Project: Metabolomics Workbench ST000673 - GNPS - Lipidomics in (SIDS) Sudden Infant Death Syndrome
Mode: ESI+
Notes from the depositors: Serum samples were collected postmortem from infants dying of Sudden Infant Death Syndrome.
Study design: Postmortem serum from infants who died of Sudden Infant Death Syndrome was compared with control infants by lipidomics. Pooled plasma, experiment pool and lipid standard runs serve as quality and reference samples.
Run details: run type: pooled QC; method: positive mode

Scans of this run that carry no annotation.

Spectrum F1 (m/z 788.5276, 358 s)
{"peak_mz": [184.073,361.274,603.535,647.504,788.533],
 "relInt": [5,4,52,47,100]}

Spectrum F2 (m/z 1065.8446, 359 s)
{"peak_mz": [184.073,542.494,666.485,703.576,704.578,725.556,726.567,806.554,806.586,1065.848],
 "relInt": [13,5,13,100,10,68,7,2,2,74]}

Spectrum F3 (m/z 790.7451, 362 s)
{"peak_mz": [184.073,369.352,404.389,604.537,605.544,607.470,649.515,703.576,731.465,782.571],
 "relInt": [27,100,36,4,17,26,10,40,25,18]}

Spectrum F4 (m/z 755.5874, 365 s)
{"peak_mz": [74.099,184.074,621.492,669.458,706.537,707.535,725.550,726.561,728.521,729.518],
 "relInt": [7,100,7,9,96,11,11,10,97,11]}

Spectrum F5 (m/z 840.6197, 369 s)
{"peak_mz": [184.073,655.559,782.570,840.612],
 "relInt": [11,11,100,33]}

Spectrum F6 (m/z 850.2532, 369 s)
{"peak_mz": [281.053,341.020,355.070,371.101,429.086,445.117,503.106,763.460,815.215,850.252],
 "relInt": [7,8,32,27,13,20,9,6,13,100]}

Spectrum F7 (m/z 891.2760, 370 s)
{"peak_mz": [184.073,614.559,724.567,725.033,727.568,751.565,832.555,832.585,833.585,891.287],
 "relInt": [7,9,3,4,6,4,4,7,100,26]}

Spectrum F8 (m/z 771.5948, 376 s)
{"peak_mz": [184.073,185.077,579.532,580.537,581.542,582.543,754.558],
 "relInt": [19,2,3,37,26,100,12]}

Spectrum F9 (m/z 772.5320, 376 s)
{"peak_mz": [184.073,385.273,388.261,581.540,582.546,583.549,631.514,739.579,755.557,772.542],
 "relInt": [5,18,9,12,7,16,7,2,3,100]}

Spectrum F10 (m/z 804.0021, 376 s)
{"peak_mz": [146.983,184.073,185.077,621.487,717.596,745.476,782.565,783.566,784.576,785.564],
 "relInt": [3,49,9,37,2,31,72,100,34,3]}

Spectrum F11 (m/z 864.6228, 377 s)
{"peak_mz": [184.073,806.567,864.621],
 "relInt": [10,100,20]}

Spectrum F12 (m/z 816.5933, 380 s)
{"peak_mz": [184.073,631.556,758.568,782.570,783.574,816.604],
 "relInt": [21,4,100,10,8,42]}

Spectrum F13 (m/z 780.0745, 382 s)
{"peak_mz": [146.982,184.074,185.077,575.503,597.485,721.478,758.568,759.572,760.574,761.578],
 "relInt": [3,43,6,7,25,35,64,100,53,3]}

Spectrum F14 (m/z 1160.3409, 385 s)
{"peak_mz": [184.074,597.486,721.480,758.566,780.553,781.552,782.569,804.550,805.566,1160.336],
 "relInt": [8,8,6,66,100,34,38,37,8,75]}

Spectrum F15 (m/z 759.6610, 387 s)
{"peak_mz": [86.098,125.000,184.072,184.962,185.075,496.338,497.343,576.506,757.145],
 "relInt": [4,10,100,4,42,3,4,2,13]}

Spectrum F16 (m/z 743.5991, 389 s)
{"peak_mz": [184.073,601.518,602.521],
 "relInt": [19,7,100]}

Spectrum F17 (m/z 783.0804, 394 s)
{"peak_mz": [125.000,184.073,185.076,758.567,759.572,780.551,781.552],
 "relInt": [3,100,8,10,8,11,9]}

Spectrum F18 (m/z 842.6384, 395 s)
{"peak_mz": [184.073,657.574,784.584,842.634],
 "relInt": [12,2,100,25]}

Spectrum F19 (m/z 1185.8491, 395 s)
{"peak_mz": [758.576,780.550,781.558,782.573,784.588,785.583,806.565,807.572,808.574,1185.837],
 "relInt": [15,55,19,13,37,14,94,56,13,100]}

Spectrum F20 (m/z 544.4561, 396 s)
{"peak_mz": [127.110,155.142,299.222,327.254,355.283,383.312,467.402,484.122,542.719,544.454],
 "relInt": [4,5,8,52,47,78,4,5,2,100]}

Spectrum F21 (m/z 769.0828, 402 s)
{"peak_mz": [184.073,185.075,186.076,623.499,627.534,628.537,694.515,731.606,747.498,753.585],
 "relInt": [100,19,9,4,28,39,9,23,5,36]}

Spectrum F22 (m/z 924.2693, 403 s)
{"peak_mz": [281.054,341.021,355.070,371.102,429.089,445.120,503.108,889.211,889.242,924.271],
 "relInt": [6,9,22,20,23,15,5,5,8,100]}

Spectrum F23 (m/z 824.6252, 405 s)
{"peak_mz": [184.073,185.076,737.581,764.489,766.573],
 "relInt": [24,2,4,2,100]}

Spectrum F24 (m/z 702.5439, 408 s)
{"peak_mz": [337.271,338.277,339.277,364.259,365.262,366.268,560.500,561.520,684.522,702.536],
 "relInt": [7,15,8,2,6,4,2,57,2,100]}

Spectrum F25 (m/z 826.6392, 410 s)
{"peak_mz": [184.072,766.584,768.589,826.632],
 "relInt": [17,7,100,29]}

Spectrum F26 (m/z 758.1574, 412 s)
{"peak_mz": [124.999,184.073,185.078,755.600],
 "relInt": [2,100,3,2]}

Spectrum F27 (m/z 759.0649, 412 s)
{"peak_mz": [124.999,184.073,185.076,734.571,735.577,756.545],
 "relInt": [3,100,9,3,2,4]}

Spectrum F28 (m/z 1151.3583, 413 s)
{"peak_mz": [184.073,599.502,723.495,760.587,761.585,762.575,782.566,783.578,1151.366],
 "relInt": [8,2,8,97,10,3,100,8,36]}

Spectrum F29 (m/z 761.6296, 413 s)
{"peak_mz": [86.098,125.000,184.072,184.966,185.074,496.340,497.342,578.521,759.152],
 "relInt": [4,10,100,2,45,3,4,2,15]}

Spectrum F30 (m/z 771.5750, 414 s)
{"peak_mz": [184.073,185.077,577.518,599.499,723.491,760.583,761.588,762.590],
 "relInt": [90,11,4,8,13,100,13,3]}
